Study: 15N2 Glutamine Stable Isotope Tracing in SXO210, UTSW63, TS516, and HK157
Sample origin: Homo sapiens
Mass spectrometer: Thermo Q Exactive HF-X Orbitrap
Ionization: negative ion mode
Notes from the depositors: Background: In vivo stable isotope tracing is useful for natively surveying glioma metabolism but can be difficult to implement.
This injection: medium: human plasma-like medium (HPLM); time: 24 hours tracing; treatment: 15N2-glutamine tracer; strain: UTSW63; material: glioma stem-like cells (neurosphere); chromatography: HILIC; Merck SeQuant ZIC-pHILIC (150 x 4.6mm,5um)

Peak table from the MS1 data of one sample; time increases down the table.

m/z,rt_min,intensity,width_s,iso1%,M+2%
145.062,7.08,6.4e4,8,-,-
155.947,7.08,4.0e4,36,-,-
102.056,7.10,6.1e5,6,-,-
203.023,7.10,1.0e5,6,-,-
184.059,7.10,5.5e4,5,-,-
321.027,7.10,4.6e4,47,-,-
192.087,7.10,4.5e4,7,-,-
198.954,7.10,4.2e4,29,-,-
234.999,7.12,9.6e4,6,-,-
132.923,7.12,4.7e4,33,-,-
101.062,7.14,7.4e4,6,-,-
210.954,7.14,5.0e4,6,-,-
78.959,7.16,6.7e5,3,-,-
228.018,7.16,1.2e5,22,-,-
480.039,7.16,1.0e5,8,-,-
496.013,7.16,6.5e4,8,-,-
136.999,7.18,6.8e5,84,-,-
398.036,7.18,2.1e5,10,-,-
382.062,7.18,1.9e5,9,-,-
376.054,7.18,1.3e5,8,-,-
634.201,7.18,4.6e4,5,-,-
155.037,7.18,4.3e4,49,-,-
415.138,7.20,4.5e5,6,13,-
294.051,7.20,3.7e5,8,-,-
274.051,7.20,2.7e5,7,-,-
360.080,7.20,2.1e5,8,14,-
281.052,7.20,2.1e5,8,-,-
300.059,7.20,1.1e5,9,-,-
358.018,7.20,9.8e4,9,-,-
218.056,7.20,5.7e4,7,-,-
352.010,7.20,4.6e4,10,-,-
475.075,7.20,4.5e4,5,-,-
455.994,7.20,4.3e4,8,-,-
236.067,7.20,4.3e4,7,-,-
407.162,7.20,4.3e4,5,-,-
254.033,7.22,5.6e5,9,7,32
431.111,7.22,2.5e5,6,-,-
378.134,7.22,2.1e5,7,-,-
393.156,7.22,1.9e5,6,-,-
376.137,7.22,1.8e5,7,-,-
373.992,7.22,1.3e5,8,-,-
369.121,7.22,9.9e4,9,-,-
218.033,7.22,9.5e4,7,-,-
414.010,7.22,9.2e4,9,-,-
297.026,7.22,8.8e4,8,-,-
316.033,7.22,8.4e4,9,-,-
336.036,7.22,8.4e4,8,-,-
489.070,7.22,7.2e4,5,-,-
497.141,7.22,6.6e4,5,-,-
272.004,7.22,6.5e4,10,-,-
132.030,7.22,6.5e4,9,-,-
375.989,7.22,6.3e4,8,-,-
379.131,7.22,5.9e4,7,-,-
473.096,7.22,4.9e4,6,-,-
285.045,7.22,4.6e4,10,-,-
139.007,7.22,4.1e4,7,-,-
152.002,7.23,2.8e5,7,-,-
270.007,7.23,2.1e5,9,-,-
192.051,7.23,7.6e4,6,-,-
383.114,7.23,7.0e4,10,-,-
389.965,7.23,5.5e4,12,-,-
291.989,7.23,3.9e4,9,-,-
217.048,7.25,6.5e5,8,6,31
72.993,7.25,6.3e5,6,-,-
105.019,7.25,1.4e5,8,-,-
203.023,7.25,7.5e4,16,-,-
171.066,7.25,5.6e4,38,-,-
244.067,7.25,4.7e4,8,-,-
149.045,7.25,4.6e4,28,-,-
440.021,7.25,4.3e4,10,-,-
176.983,7.25,4.2e4,24,-,-
101.042,7.25,4.1e4,50,-,-
109.040,7.25,4.1e4,73,-,-
169.015,7.27,7.8e5,17,-,-
113.024,7.27,5.2e5,31,-,-
124.040,7.27,1.1e5,78,-,-
198.015,7.27,5.1e4,12,-,-
307.084,7.29,1.1e5,9,-,-
200.023,7.31,6.6e5,3,-,-
242.051,7.31,5.6e5,36,8,-
187.097,7.31,4.1e5,9,12,-
71.014,7.31,2.9e5,9,-,-
153.017,7.31,7.7e4,10,-,-
320.913,7.31,5.3e4,13,-,-
184.938,7.31,4.9e4,29,-,-
176.981,7.31,4.4e4,13,-,-
275.054,7.31,4.3e4,14,-,-
116.972,7.33,6.8e5,13,-,-
179.056,7.33,5.4e5,8,8,-
119.947,7.33,3.7e5,13,-,-
118.969,7.33,2.0e5,12,-,-
161.045,7.33,1.3e5,45,-,-
85.029,7.33,1.2e5,46,-,-
134.047,7.33,8.9e4,22,-,-
222.936,7.33,5.5e4,23,-,-
197.010,7.33,4.0e4,41,-,-
212.015,7.33,3.9e4,12,-,-
113.024,7.35,6.2e5,21,6,-
72.993,7.35,5.6e5,19,-,-
208.934,7.35,3.3e5,14,-,-
239.077,7.35,1.8e5,25,-,-
143.035,7.35,1.3e5,29,-,-
132.946,7.35,1.1e5,13,-,-
238.910,7.35,7.8e4,12,-,-
328.925,7.35,3.9e4,20,-,-
218.033,7.37,2.7e5,9,-,-
121.944,7.37,1.3e5,23,-,-
336.898,7.37,4.6e4,17,-,-
130.051,7.39,5.7e5,3,-,-
202.019,7.39,1.1e5,7,-,-
257.036,7.39,1.1e5,10,-,-
116.928,7.39,7.0e4,45,-,-
212.079,7.39,5.1e4,9,-,-
88.004,7.41,6.3e5,25,-,-
192.988,7.41,1.7e5,8,-,-
220.007,7.41,1.2e5,5,-,-
215.092,7.41,9.7e4,10,-,-
255.016,7.41,6.4e4,29,-,-
398.119,7.41,5.4e4,7,-,-
177.040,7.41,4.6e4,15,-,-
174.007,7.41,4.2e4,37,-,-
152.995,7.43,1.7e5,10,-,-
253.009,7.43,1.4e5,9,-,-
239.003,7.43,1.3e5,7,-,-
310.114,7.43,1.1e5,6,-,-
112.017,7.43,1.1e5,7,-,-
283.102,7.43,8.8e4,7,-,-
228.965,7.43,7.4e4,7,-,-
212.053,7.43,4.3e4,11,-,-
323.079,7.45,4.2e5,7,18,-
288.049,7.45,1.3e5,8,-,-
322.082,7.45,1.3e5,6,-,-
136.991,7.45,1.1e5,28,-,-
287.052,7.45,9.7e4,8,-,-
234.047,7.45,7.6e4,9,-,-
334.991,7.45,7.3e4,5,-,-
119.037,7.45,6.7e4,21,-,-
169.098,7.45,5.8e4,10,-,-
461.097,7.45,4.3e4,7,-,-
306.047,7.45,4.2e4,6,-,-
112.004,7.45,4.1e4,20,-,-
171.006,7.47,6.3e5,9,-,-
131.046,7.47,5.7e5,6,-,-
256.095,7.47,2.5e5,9,-,-
197.022,7.47,2.3e5,10,-,-
319.091,7.47,1.6e5,7,-,-
242.083,7.47,1.5e5,8,-,-
76.970,7.47,1.4e5,28,-,-
168.043,7.47,1.3e5,8,-,-
324.057,7.47,7.7e4,8,-,-
250.021,7.47,7.1e4,9,-,-
302.101,7.47,6.9e4,7,-,-
147.996,7.47,6.9e4,13,-,-
268.983,7.47,4.5e4,5,-,-
292.072,7.48,8.2e5,9,9,38
243.083,7.48,6.6e5,9,13,-
215.039,7.48,5.7e5,9,-,-
78.959,7.48,2.6e5,6,-,-
318.095,7.48,2.0e5,8,-,-
228.039,7.48,1.8e5,10,-,-
156.998,7.48,1.4e5,30,-,-
242.149,7.48,1.3e5,6,-,-
179.014,7.48,1.0e5,37,-,-
452.139,7.48,8.7e4,6,-,-
341.150,7.48,7.9e4,8,-,-
445.123,7.48,7.8e4,7,-,-
265.103,7.48,7.6e4,6,-,-
170.010,7.48,7.4e4,9,-,-
188.067,7.48,7.3e4,9,-,-
189.088,7.48,6.9e4,6,-,-
445.157,7.48,6.6e4,7,-,-
155.037,7.48,6.2e4,11,-,-
160.061,7.48,6.2e4,6,-,-
540.216,7.48,6.1e4,5,-,-
231.014,7.48,5.8e4,16,-,-
598.175,7.48,5.5e4,6,-,-
147.030,7.48,5.3e4,5,-,-
242.085,7.48,4.8e4,9,-,-
101.079,7.48,4.1e4,85,-,-
191.067,7.48,3.9e4,6,-,-
299.087,7.50,7.9e5,7,6,7
112.051,7.50,6.6e5,9,-,-
310.125,7.50,5.1e5,9,12,-
152.044,7.50,3.9e5,9,-,-
361.007,7.50,3.9e5,10,-,-
167.060,7.50,3.1e5,6,-,-
88.040,7.50,2.1e5,6,-,-
145.999,7.50,1.8e5,10,-,-
436.165,7.50,1.7e5,7,-,-
241.091,7.50,1.6e5,7,-,-
357.046,7.50,1.2e5,8,-,-
96.020,7.50,9.8e4,10,-,-
96.960,7.50,9.8e4,3,-,-
115.015,7.50,9.7e4,26,-,-
343.069,7.50,8.5e4,6,-,-
242.009,7.50,8.2e4,10,-,-
284.110,7.50,8.2e4,6,-,-
88.045,7.50,6.4e4,9,-,-
226.048,7.50,5.7e4,8,-,-
185.118,7.50,5.3e4,134,-,-
256.991,7.50,4.8e4,11,-,-
347.103,7.50,4.4e4,7,-,-
343.994,7.50,4.0e4,6,-,-
159.066,7.50,4.0e4,68,-,-
87.047,7.50,3.9e4,14,-,-
199.134,7.50,3.8e4,33,-,-
203.994,7.52,5.0e5,10,-,-
89.044,7.52,3.9e5,11,12,-
320.072,7.52,3.6e5,7,-,-
294.991,7.52,1.5e5,6,-,-
130.034,7.52,1.4e5,6,-,-
178.072,7.52,1.1e5,7,-,-
296.988,7.52,7.9e4,7,-,-
305.095,7.52,6.9e4,8,-,-
131.059,7.52,6.5e4,7,-,-
510.097,7.52,5.7e4,9,-,-
125.024,7.52,5.5e4,58,-,-
289.995,7.52,4.7e4,7,-,-
321.069,7.52,4.7e4,8,-,-
187.061,7.52,4.5e4,11,-,-
316.011,7.52,4.3e4,8,-,-
129.030,7.52,4.0e4,17,-,-
168.018,7.54,5.0e5,8,-,-
366.109,7.54,3.5e5,13,19,65
166.013,7.54,3.1e5,8,-,-
298.114,7.54,2.8e5,6,-,-
341.072,7.54,2.0e5,9,-,-
124.015,7.54,1.9e5,8,-,-
205.991,7.54,1.6e5,9,-,-
175.061,7.54,1.5e5,6,-,-
336.046,7.54,1.3e5,6,-,-
165.005,7.54,1.2e5,7,-,-
226.976,7.54,1.0e5,7,-,-
359.043,7.54,9.7e4,3,-,-
181.036,7.54,7.8e4,17,-,-
208.065,7.54,6.1e4,19,-,-
137.986,7.54,5.9e4,23,-,-
288.053,7.54,5.3e4,14,-,-
424.124,7.54,4.9e4,6,-,-
156.993,7.54,4.8e4,8,-,-
268.032,7.54,4.8e4,6,-,-
399.030,7.54,4.4e4,7,-,-
96.970,7.56,7.0e5,21,-,-
211.001,7.56,6.3e5,7,6,-
224.979,7.56,3.1e5,8,-,-
230.016,7.56,1.9e5,6,-,-
271.102,7.56,1.5e5,5,-,-
251.998,7.56,1.1e5,6,-,-
245.979,7.56,9.3e4,7,-,-
306.100,7.56,8.8e4,6,-,-
261.953,7.56,7.4e4,9,-,-
95.980,7.56,6.9e4,16,-,-
141.048,7.56,6.1e4,7,-,-
247.976,7.56,6.0e4,10,-,-
166.981,7.58,3.9e5,5,-,-
88.025,7.58,2.3e5,13,-,-
176.009,7.58,1.6e5,6,-,-
132.923,7.58,5.0e4,8,-,-
155.038,7.58,4.9e4,8,-,-
177.040,7.58,4.6e4,7,-,-
308.115,7.60,3.1e5,11,13,-
119.947,7.60,2.3e5,7,-,-
180.087,7.60,2.0e5,9,-,-
156.001,7.60,1.6e5,44,-,-
221.024,7.60,1.1e5,46,-,-
72.009,7.60,1.1e5,13,-,-
118.969,7.60,8.8e4,11,-,-
121.944,7.60,8.5e4,7,-,-
239.039,7.60,8.2e4,5,-,-
147.030,7.60,6.7e4,5,-,-
263.950,7.60,5.7e4,6,-,-
160.999,7.60,4.5e4,24,-,-
200.031,7.60,4.0e4,6,-,-
116.928,7.60,3.9e4,5,-,-
89.037,7.62,7.0e5,7,-,-
124.007,7.62,2.4e5,5,-,-
471.184,7.62,1.1e5,9,-,-
96.976,7.62,8.5e4,11,-,-
307.119,7.62,8.1e4,11,-,-
194.906,7.62,6.6e4,35,-,-
144.030,7.62,4.5e4,33,-,-
184.061,7.62,4.1e4,8,-,-
78.919,7.64,8.8e5,5,-,-
258.982,7.64,3.8e5,6,-,-
214.974,7.64,3.5e5,7,-,-
260.980,7.64,3.3e5,5,-,-
170.833,7.64,2.9e5,8,-,-
214.018,7.64,1.6e5,6,-,-
270.798,7.64,1.5e5,6,-,-
138.875,7.64,1.2e5,5,-,-
136.877,7.64,1.1e5,5,-,-
288.769,7.64,8.8e4,6,-,-
284.775,7.66,4.1e5,6,-,-
88.042,7.66,3.0e5,9,-,-
282.777,7.66,2.4e5,6,-,-
225.019,7.66,2.3e5,6,-,-
268.801,7.66,2.3e5,6,-,-
286.772,7.66,2.2e5,7,-,-
302.746,7.66,2.1e5,6,-,-
227.016,7.66,2.0e5,6,-,-
226.816,7.66,1.6e5,6,-,-
210.842,7.66,1.5e5,5,-,-
298.751,7.66,1.5e5,6,-,-
171.031,7.66,1.3e5,9,-,-
110.072,7.66,1.3e5,11,-,-
224.819,7.66,1.3e5,6,-,-
140.071,7.66,1.2e5,8,-,-
266.803,7.66,1.2e5,5,-,-
299.965,7.66,8.9e4,8,-,-
122.033,7.66,7.3e4,13,-,-
304.743,7.66,7.1e4,5,-,-
174.829,7.66,6.6e4,6,-,-
159.066,7.66,5.4e4,7,-,-
331.071,7.68,7.9e5,11,-,-
154.064,7.68,5.8e5,7,-,-
288.120,7.68,5.6e5,5,-,-
150.886,7.68,4.2e5,7,-,-
181.015,7.68,4.2e5,9,12,-
318.010,7.68,3.9e5,7,-,-
137.940,7.68,3.8e5,14,-,-
163.840,7.68,3.7e5,9,-,-
326.064,7.68,3.5e5,6,-,-
152.883,7.68,3.4e5,7,-,-
300.749,7.68,2.9e5,7,-,-
80.965,7.68,2.8e5,7,-,-
154.027,7.68,2.7e5,5,-,-
74.025,7.68,2.6e5,13,-,-
131.991,7.68,2.5e5,11,-,-
166.038,7.68,2.2e5,6,-,-
282.033,7.68,2.1e5,15,-,-
217.023,7.68,2.0e5,8,-,-
172.830,7.68,2.0e5,9,-,-
241.029,7.68,2.0e5,5,-,-
216.970,7.68,1.9e5,8,-,-
190.039,7.68,1.9e5,6,-,-
217.090,7.68,1.7e5,6,-,-
269.014,7.68,1.7e5,6,-,-
131.046,7.68,1.6e5,9,-,-
155.059,7.68,1.6e5,9,-,-
154.058,7.68,1.4e5,6,-,-
166.860,7.68,1.4e5,6,-,-
137.035,7.68,1.4e5,8,-,-
242.790,7.68,1.2e5,5,-,-
184.831,7.68,1.0e5,5,-,-
184.938,7.68,1.0e5,10,-,-
154.880,7.68,1.0e5,7,-,-
344.730,7.68,9.7e4,5,-,-
176.056,7.68,9.5e4,8,-,-
182.834,7.68,8.5e4,5,-,-
318.720,7.68,8.4e4,6,-,-
314.725,7.68,6.9e4,5,-,-
284.033,7.68,6.6e4,21,-,-
293.010,7.68,5.3e4,8,-,-
254.938,7.69,6.6e5,10,-,-
309.095,7.69,6.4e5,9,-,-
112.896,7.69,3.4e5,8,-,-
196.074,7.69,3.2e5,10,-,-
165.837,7.69,2.6e5,10,-,-
146.866,7.69,2.6e5,6,-,-
246.057,7.69,2.5e5,13,-,-
144.869,7.69,2.4e5,7,-,-
343.994,7.69,2.4e5,11,-,-
223.043,7.69,2.0e5,7,-,-
87.972,7.69,1.8e5,6,-,-
196.065,7.69,1.5e5,14,-,-
302.017,7.69,1.4e5,6,-,-
261.072,7.69,1.4e5,13,-,-
154.097,7.69,1.4e5,11,-,-
329.030,7.69,1.2e5,7,-,-
162.022,7.69,9.0e4,10,-,-
112.897,7.69,8.3e4,7,-,-
248.054,7.69,8.2e4,16,-,-
368.992,7.69,7.3e4,6,-,-
206.030,7.69,6.1e4,6,-,-
346.891,7.71,5.2e5,9,-,-
142.973,7.71,3.0e5,7,-,-
140.976,7.71,2.9e5,7,-,-
356.915,7.71,2.8e5,9,25,-
89.969,7.71,1.8e5,6,-,-
301.931,7.71,1.6e5,8,-,-
440.872,7.71,1.5e5,7,-,-
286.879,7.71,1.3e5,6,-,-
74.940,7.71,1.1e5,7,-,-
108.904,7.71,9.6e4,9,-,-
125.946,7.71,9.5e4,6,-,-
136.891,7.71,8.8e4,17,-,-
72.943,7.73,9.1e5,7,-,-
70.946,7.73,8.1e5,8,-,-
276.931,7.73,7.2e5,10,-,-
380.905,7.73,4.8e5,8,29,-
199.954,7.73,3.8e5,9,-,-
260.917,7.73,3.7e5,10,-,-
302.928,7.73,3.6e5,8,31,-
251.945,7.73,3.6e5,10,-,-
379.909,7.73,2.9e5,8,-,-
275.935,7.73,2.2e5,8,-,-
169.992,7.73,1.7e5,9,-,-
96.987,7.73,1.5e5,7,-,-
434.892,7.73,1.4e5,6,-,-
484.879,7.73,1.0e5,6,-,-
